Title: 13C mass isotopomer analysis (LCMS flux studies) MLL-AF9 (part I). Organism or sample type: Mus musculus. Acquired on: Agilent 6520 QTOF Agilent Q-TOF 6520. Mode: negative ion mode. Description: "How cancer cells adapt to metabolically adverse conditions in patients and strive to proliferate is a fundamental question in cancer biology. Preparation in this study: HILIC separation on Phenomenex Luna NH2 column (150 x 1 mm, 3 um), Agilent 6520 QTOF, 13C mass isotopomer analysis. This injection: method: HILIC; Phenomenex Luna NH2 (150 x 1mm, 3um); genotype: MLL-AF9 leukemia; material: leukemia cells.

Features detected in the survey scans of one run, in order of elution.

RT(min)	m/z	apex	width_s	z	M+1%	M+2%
3.93	849.520	1.3e3	14	-	-	-
3.95	345.097	2.0e3	7	-	-	-
3.95	714.502	1.6e3	14	-	-	-
3.95	388.826	1.5e3	8	-	-	-
3.97	327.034	2.0e3	21	-	-	-
3.97	271.225	1.8e3	23	-	-	-
3.97	221.153	1.5e3	14	-	-	-
3.97	815.528	1.5e3	32	-	-	-
3.98	365.115	1.5e3	16	1	30	-
3.98	875.530	1.4e3	35	-	-	-
3.98	893.540	1.2e3	29	-	-	-
4.00	329.151	3.1e3	21	1	20	-
4.00	463.341	2.1e3	6	-	-	-
4.00	799.545	1.6e3	54	-	-	-
4.02	877.543	1.8e3	48	-	-	-
4.03	220.145	1.2e3	11	-	-	-
4.05	275.053	1.7e3	48	-	-	-
4.05	851.532	1.5e3	37	1	54	-
4.05	187.132	1.4e3	24	-	-	-
4.05	213.962	1.2e3	12	-	-	-
4.05	172.140	1.2e3	20	-	-	-
4.07	756.521	2.2e3	30	-	-	-
4.07	901.543	1.8e3	60	-	-	-
4.08	765.505	3.7e3	55	-	-	-
4.08	235.177	2.8e3	15	-	-	-
4.08	700.525	1.7e3	42	-	-	-
4.08	864.549	1.6e3	8	-	-	-
4.10	799.552	1.7e3	11	-	-	-
4.12	313.178	3.0e3	21	1	17	-
4.12	301.071	2.5e3	16	-	-	-
4.12	467.169	1.8e3	15	-	-	-
4.12	315.194	1.4e3	21	-	-	-
4.13	668.603	1.5e3	14	-	-	-
4.15	138.019	2.8e3	15	-	-	-
4.15	981.019	1.7e3	135	-	-	-
4.15	674.504	1.4e3	56	-	-	-
4.15	313.233	1.3e3	13	-	-	-
4.18	788.544	2.3e3	21	1	48	-
4.18	311.168	1.3e3	16	-	-	-
4.20	463.351	2.5e3	46	-	-	-
4.20	864.561	1.4e3	15	-	-	-
4.20	388.824	1.3e3	96	-	-	-
4.20	757.523	1.2e3	16	-	-	-
4.22	799.546	1.6e3	21	-	-	-
4.23	855.502	1.4e3	28	1	58	-
4.25	688.599	1.2e3	13	-	-	-
4.27	173.116	2.6e3	21	-	-	-
4.27	487.398	1.4e3	41	-	-	-
4.27	465.345	1.4e3	11	-	-	-
4.28	124.990	1.9e3	17	-	-	-
4.30	687.587	1.6e3	5	-	-	-
4.30	215.035	1.3e3	22	-	-	-
4.30	211.078	1.2e3	26	-	-	-
4.33	791.519	3.2e3	48	-	-	-
4.33	327.031	2.5e3	52	-	-	-
4.33	221.080	1.6e3	21	-	-	-
4.33	805.488	1.5e3	24	-	-	-
4.33	271.149	1.4e3	7	-	-	-
4.35	675.494	1.4e3	47	-	-	-
4.37	171.011	1.9e3	16	-	-	-
4.38	792.521	3.1e3	57	-	-	-
4.38	842.535	1.9e3	22	-	-	-
4.40	261.055	1.4e3	10	-	-	-
4.40	701.531	1.3e3	14	-	-	-
4.40	880.563	1.2e3	36	-	-	-
4.42	867.542	2.2e3	41	1	66	-
4.42	903.560	1.9e3	35	-	-	-
4.42	213.145	1.2e3	10	-	-	-
4.43	881.521	3.7e3	40	-	-	-
4.43	275.053	1.7e3	61	-	-	-
4.43	369.236	1.5e3	32	-	-	-
4.45	271.100	4.3e3	87	-	-	-
4.45	359.116	2.6e3	65	-	-	-
4.45	831.502	1.9e3	31	-	-	-
4.47	600.233	4.5e3	72	1	53	-
4.47	286.099	1.6e3	73	-	-	-
4.47	907.536	1.6e3	27	-	-	-
4.47	211.081	1.3e3	9	-	-	-
4.47	786.519	1.2e3	17	-	-	-
4.48	479.173	3.6e3	58	1	40	-
4.48	117.034	1.4e3	26	-	-	-
4.48	388.132	1.2e3	63	-	-	-
4.50	407.155	3.5e3	69	1	30	-
4.50	882.523	2.2e3	40	-	-	-
4.50	879.558	2.0e3	37	-	-	-
4.50	121.030	1.7e3	44	-	-	-
4.50	171.059	1.7e3	7	-	-	-
4.50	677.545	1.4e3	37	-	-	-
4.53	526.144	1.7e3	41	-	-	-
4.53	667.187	1.3e3	17	-	-	-
4.55	74.007	3.3e3	23	-	-	-
4.55	553.198	1.2e3	18	-	-	-
4.57	793.307	1.4e3	70	1	66	46
4.57	786.514	1.3e3	34	-	-	-
4.57	227.199	1.2e3	30	-	-	-
4.58	687.554	2.6e3	11	-	-	-
4.58	133.991	2.5e3	20	-	-	-
4.58	717.430	1.6e3	17	-	-	-
4.60	171.057	2.0e3	25	-	-	-
4.60	321.073	2.0e3	53	-	-	-
4.62	525.142	3.8e3	59	-	-	-
4.62	159.102	1.9e3	25	-	-	-
4.63	480.173	1.5e3	47	-	-	-
4.65	235.180	2.8e3	49	-	-	-
4.67	211.095	3.2e3	12	-	-	-
4.67	345.097	2.3e3	48	-	-	-
4.67	659.198	1.8e3	61	-	-	-
4.67	329.093	1.7e3	37	-	-	-
4.68	687.561	2.4e3	6	1	52	-
4.68	501.413	2.1e3	18	-	-	-
4.68	544.448	2.1e3	74	1	45	-
4.68	311.161	1.3e3	14	-	-	-
4.70	621.289	1.9e3	74	1	45	-
4.70	171.099	1.5e3	37	-	-	-
4.73	147.044	2.1e3	23	-	-	-
4.73	527.315	1.4e3	40	-	-	-
4.78	491.340	4.2e3	34	1	50	21
4.78	261.055	1.8e3	38	-	-	-
4.78	329.191	1.6e3	31	-	-	-
4.78	886.552	1.5e3	13	-	-	-
4.80	770.538	1.3e3	25	1	52	-
4.80	201.113	1.2e3	23	-	-	-
4.82	824.560	2.5e3	38	1	65	-
4.83	396.088	1.2e3	16	-	-	-
4.85	217.026	1.8e3	8	-	-	-
4.87	798.532	2.2e3	44	-	-	-
4.92	331.091	1.4e3	21	-	-	-
4.93	145.085	2.9e3	24	-	-	-
4.93	61.988	2.5e3	21	-	-	-
4.93	204.084	1.3e3	15	-	-	-
4.95	619.287	4.4e3	28	1	38	-
4.95	468.151	2.8e3	23	-	-	-
4.95	129.091	2.1e3	44	-	-	-
4.95	662.227	1.8e3	25	1	64	-
4.97	886.566	2.0e3	14	-	-	-
4.97	546.127	1.9e3	25	-	-	-
4.97	724.504	1.5e3	39	-	-	-
4.98	752.534	2.4e3	33	-	-	-
4.98	501.417	1.9e3	7	-	-	-
5.00	722.506	3.8e3	36	-	-	-
5.00	699.493	1.3e3	12	-	-	-
5.02	797.529	3.8e3	25	-	-	-
5.03	130.992	1.3e3	73	-	-	-
5.07	780.538	1.3e3	9	-	-	-
5.08	723.505	1.9e3	44	-	-	-
5.08	799.535	1.5e3	84	-	-	-
5.10	781.496	2.4e3	34	1	58	-
5.10	572.465	1.4e3	39	-	-	-
5.10	794.563	1.2e3	18	-	-	-
5.12	595.287	2.3e3	31	-	-	-
5.12	633.493	1.6e3	16	-	-	-
5.12	228.082	1.4e3	4	-	-	-
5.12	709.607	1.3e3	22	1	72	-
5.12	754.533	1.2e3	31	-	-	-
5.13	585.336	4.1e3	34	-	-	-
5.13	598.306	2.0e3	37	-	-	-
5.13	677.547	1.6e3	18	-	-	-
5.13	825.574	1.4e3	32	-	-	-
5.13	230.985	1.4e3	40	-	-	-
5.15	750.530	4.3e3	62	1	46	-
5.15	148.043	3.9e3	30	-	-	-
5.15	809.515	3.2e3	30	-	-	-
5.15	149.986	1.7e3	19	-	-	-
5.15	792.540	1.3e3	13	1	61	-
5.17	797.520	3.0e3	25	-	-	-
5.17	712.490	1.4e3	13	-	-	-
5.17	572.461	1.3e3	21	-	-	-
5.17	280.982	1.2e3	41	-	-	-
5.18	701.509	2.0e3	26	-	-	-
5.18	583.326	1.5e3	23	1	45	-
5.18	586.341	1.5e3	37	-	-	-
5.18	275.052	1.2e3	9	-	-	-
5.20	465.151	4.2e3	5	-	-	-
5.20	800.545	3.9e3	39	1	56	-
5.20	572.291	2.2e3	39	-	-	-
5.20	887.603	2.1e3	23	-	-	-
5.20	699.501	1.8e3	30	-	-	-
5.20	466.146	1.6e3	9	-	-	-
5.20	583.322	1.5e3	34	-	-	-
5.20	820.630	1.5e3	8	-	-	-
5.20	620.296	1.2e3	15	-	-	-
5.22	795.515	2.5e3	41	-	-	-
5.22	824.588	1.8e3	16	-	-	-
5.22	289.064	1.6e3	6	-	-	-
5.22	321.085	1.3e3	44	-	-	-
5.22	845.637	1.3e3	13	-	-	-
5.22	596.288	1.3e3	27	-	-	-
5.23	125.017	3.4e3	26	-	-	-
5.23	264.057	1.4e3	17	-	-	-
5.25	886.594	3.4e3	15	-	-	-
5.25	831.285	1.2e3	73	-	-	-
5.25	828.567	1.2e3	8	-	-	-
5.27	778.529	3.5e3	47	-	-	-
5.27	836.538	2.7e3	26	-	-	-
5.27	688.584	2.5e3	13	-	-	-
5.27	823.584	1.9e3	33	-	-	-
5.27	712.498	1.8e3	11	-	-	-
5.27	703.513	1.4e3	16	1	41	-
5.27	170.080	1.2e3	38	-	-	-
5.28	377.084	3.8e3	56	1	23	41
5.28	465.154	3.5e3	6	-	-	-
5.28	840.544	3.4e3	95	-	-	-
5.28	570.464	2.4e3	38	1	54	-
5.28	790.538	2.2e3	11	-	-	-
5.28	780.529	1.7e3	43	-	-	-
5.28	286.911	1.3e3	22	-	-	-
5.28	347.093	1.2e3	49	-	-	-
5.30	780.542	1.4e3	36	-	-	-
5.30	700.511	1.2e3	7	-	-	-
5.32	179.055	3.2e3	45	-	-	-
5.32	232.923	2.3e3	62	-	-	-
5.32	228.080	2.2e3	21	-	-	-
5.32	702.528	1.6e3	24	-	-	-
5.32	754.546	1.5e3	17	1	56	45
5.32	770.531	1.2e3	17	-	-	-
5.33	841.545	2.0e3	92	-	-	-
5.33	418.112	1.2e3	27	-	-	-
5.33	128.034	1.2e3	62	-	-	-
5.37	443.234	1.9e3	13	-	-	-
5.37	779.529	1.6e3	50	-	-	-
5.38	169.007	1.5e3	25	-	-	-
5.38	758.550	1.5e3	43	-	-	-
5.38	257.923	1.5e3	64	-	-	-
5.38	827.568	1.4e3	36	-	-	-
5.40	866.560	2.2e3	49	-	-	-
5.40	388.130	1.2e3	18	-	-	-
5.42	668.601	2.9e3	164	-	-	-
5.42	686.475	1.5e3	34	-	-	-
5.42	699.507	1.4e3	7	-	-	-
5.42	760.547	1.2e3	40	-	-	-
5.42	557.309	1.2e3	54	1	47	-
5.43	822.587	3.2e3	53	-	-	-
5.43	289.062	2.0e3	21	-	-	-
5.43	751.543	1.9e3	55	-	-	-
5.43	821.631	1.7e3	17	-	-	-
5.43	620.472	1.7e3	41	-	-	-
5.43	836.563	1.7e3	8	-	-	-
5.43	271.151	1.4e3	19	-	-	-
5.43	480.366	1.4e3	9	-	-	-
5.43	773.154	1.3e3	144	-	-	-
5.43	828.561	1.3e3	11	1	58	-
5.43	873.544	1.3e3	45	-	-	-
5.43	729.557	1.3e3	89	-	-	-
5.45	345.092	2.5e3	41	-	-	-
5.45	733.562	1.7e3	27	-	-	-
5.45	259.919	1.3e3	30	-	-	-
5.47	115.075	4.0e3	59	-	-	-
5.47	752.548	2.4e3	38	-	-	-
5.47	330.919	1.9e3	67	-	-	-
5.47	501.415	1.8e3	36	-	-	-
5.47	141.016	1.3e3	84	-	-	-
5.47	423.093	1.2e3	36	-	-	-
5.48	649.297	1.6e3	45	1	52	-
5.48	330.079	1.2e3	23	-	-	-
5.50	689.566	2.4e3	27	-	-	-
5.50	850.641	1.9e3	31	-	-	-
5.50	793.532	1.9e3	18	-	-	-
5.52	331.100	1.6e3	32	-	-	-
5.52	699.494	1.4e3	8	-	-	-
5.52	698.564	1.3e3	31	-	-	-
5.53	824.574	1.8e3	16	-	-	-
5.53	827.589	1.5e3	27	-	-	-
5.53	754.551	1.4e3	12	-	-	-
5.55	872.545	3.2e3	37	-	-	-
5.55	696.177	1.6e3	101	-	-	-
5.55	703.524	1.4e3	25	-	-	-
5.55	517.272	1.2e3	43	-	-	-
5.57	345.088	2.8e3	12	1	26	-
5.57	712.493	2.4e3	57	1	55	-
5.57	690.553	1.5e3	10	-	-	-
5.57	760.550	1.2e3	31	-	-	-
5.58	329.092	1.5e3	31	-	-	-
5.60	671.622	1.6e3	40	-	-	-
5.60	239.076	1.4e3	9	-	-	-
5.60	830.286	1.3e3	155	-	-	-
5.60	256.232	1.3e3	12	-	-	-
5.60	257.926	1.2e3	27	-	-	-
5.62	638.208	2.4e3	322	-	-	-
5.62	805.551	1.3e3	30	-	-	-
5.62	347.091	1.2e3	17	-	-	-
5.63	802.554	4.5e3	60	1	53	-
5.63	580.080	1.5e3	78	-	-	-
5.63	600.232	1.2e3	27	-	-	-
5.65	821.534	3.2e3	62	-	-	-
5.65	826.570	2.0e3	35	-	-	-
5.65	695.498	1.7e3	44	-	-	-
5.65	377.088	1.7e3	10	-	-	-
5.65	581.074	1.7e3	138	1	43	-
5.65	823.602	1.4e3	6	-	-	-
5.65	851.646	1.3e3	8	-	-	-
5.67	674.486	2.0e3	89	-	-	-
5.67	754.558	1.4e3	43	-	-	-
5.67	705.989	1.3e3	6	-	-	-
5.68	517.153	1.5e3	10	-	-	-
5.68	698.579	1.3e3	29	-	-	-
5.70	258.920	4.9e3	69	-	-	-
5.70	666.595	3.0e3	223	-	-	-
5.72	743.529	2.9e3	104	-	-	-
5.72	804.553	2.4e3	47	-	-	-
5.72	330.082	1.3e3	50	-	-	-
5.73	274.051	2.0e3	82	-	-	-
5.73	686.481	1.3e3	34	-	-	-
5.73	797.527	1.2e3	12	-	-	-
5.75	687.599	3.3e3	8	-	-	-
5.75	688.613	2.4e3	25	-	-	-
5.75	502.100	2.4e3	144	-	-	-
5.75	719.461	1.3e3	11	-	-	-
5.77	242.175	3.7e3	38	-	-	-
5.77	465.149	3.6e3	25	-	-	-
5.77	820.636	2.5e3	5	-	-	-
5.77	289.060	2.0e3	21	-	-	-
5.78	515.279	1.9e3	101	-	-	-
5.78	824.643	1.3e3	16	-	-	-
5.78	248.043	1.3e3	74	-	-	-
5.80	689.576	2.0e3	15	-	-	-
5.80	517.148	1.6e3	79	1	38	-
5.80	797.516	1.2e3	9	-	-	-
5.82	261.056	2.1e3	73	-	-	-
5.83	733.553	2.4e3	22	-	-	-
5.85	369.240	4.2e3	96	-	-	-
5.85	701.514	2.3e3	48	-	-	-
5.85	208.934	2.2e3	65	-	-	-
5.85	645.464	1.5e3	14	-	-	-
5.85	823.614	1.5e3	24	-	-	-
5.85	331.099	1.4e3	28	-	-	-
5.85	271.153	1.3e3	11	-	-	-
5.85	690.628	1.3e3	117	-	-	-
5.85	445.227	1.2e3	42	-	-	-
5.87	845.557	4.6e3	57	-	-	-
5.87	702.539	2.2e3	57	1	70	35
5.87	844.631	1.9e3	29	-	-	-
5.87	669.603	1.4e3	92	-	-	-
5.88	670.619	3.4e3	162	-	-	-
5.88	312.907	1.7e3	65	-	-	-
5.90	687.611	3.1e3	117	-	-	-
5.90	662.538	2.4e3	70	-	-	-
5.90	667.598	1.6e3	163	-	-	-
5.90	590.485	1.4e3	52	-	-	-
5.92	847.540	4.3e3	44	-	-	-
5.92	657.574	4.0e3	159	-	-	-
5.92	217.034	2.3e3	14	-	-	-
5.92	560.463	1.9e3	53	-	-	-
5.92	784.548	1.8e3	40	1	70	-
5.92	176.045	1.2e3	8	-	-	-
5.93	824.479	2.1e3	49	-	-	-
5.95	465.156	4.3e3	9	-	-	-
5.95	841.572	3.0e3	62	-	-	-
5.95	345.090	2.6e3	30	-	-	-
5.95	74.025	1.4e3	20	-	-	-
5.95	760.552	1.2e3	24	-	-	-
5.95	744.529	1.2e3	46	-	-	-
5.97	677.543	2.7e3	133	-	-	-
5.97	443.233	2.3e3	7	1	45	-
5.97	277.118	1.5e3	25	-	-	-
5.97	248.046	1.3e3	9	-	-	-
5.97	634.494	1.3e3	50	-	-	-
5.97	193.061	1.2e3	43	-	-	-
5.98	558.465	4.2e3	57	-	-	-
5.98	770.522	2.9e3	57	-	-	-
5.98	848.544	2.5e3	20	-	-	-
5.98	701.520	2.1e3	7	-	-	-
5.98	679.544	1.5e3	103	-	-	-
5.98	753.550	1.5e3	93	-	-	-
5.98	672.614	1.4e3	75	-	-	-
6.00	368.245	2.4e3	96	-	-	-
6.00	824.611	1.4e3	9	-	-	-
6.02	733.557	2.4e3	28	-	-	-
6.03	633.491	2.6e3	88	-	-	-
6.03	559.468	1.8e3	60	-	-	-
6.03	671.621	1.6e3	124	-	-	-
6.03	642.587	1.4e3	93	-	-	-
6.03	523.108	1.2e3	79	-	-	-
6.05	850.651	1.9e3	6	-	-	-
6.05	866.588	1.8e3	53	-	-	-
6.05	707.529	1.6e3	45	-	-	-
6.05	873.553	1.2e3	21	-	-	-
6.07	844.562	2.5e3	19	-	-	-
6.08	824.642	1.7e3	8	-	-	-
6.08	678.548	1.5e3	85	-	-	-
6.08	705.539	1.4e3	77	-	-	-
6.10	681.524	1.2e3	25	-	-	-
6.12	762.540	2.1e3	19	-	-	-
6.12	645.457	1.7e3	36	-	-	-
6.13	331.104	1.2e3	8	-	-	-
6.17	688.618	2.3e3	113	-	-	-
6.18	289.057	1.7e3	9	-	-	-
6.18	611.489	1.6e3	44	-	-	-
6.18	588.478	1.4e3	51	-	-	-
6.20	843.561	2.6e3	11	-	-	-
6.20	466.159	1.8e3	17	-	-	-
6.22	443.233	1.9e3	19	-	-	-
6.22	209.067	1.7e3	24	-	-	-
6.23	347.090	1.3e3	14	-	-	-
6.27	289.061	1.6e3	11	-	-	-
6.30	646.464	1.2e3	56	-	-	-
6.32	516.152	1.4e3	108	-	-	-
6.33	610.486	3.4e3	47	-	-	-
6.35	851.498	1.3e3	14	-	-	-
6.35	395.090	1.3e3	16	-	-	-
6.37	829.285	2.0e3	165	-	-	-
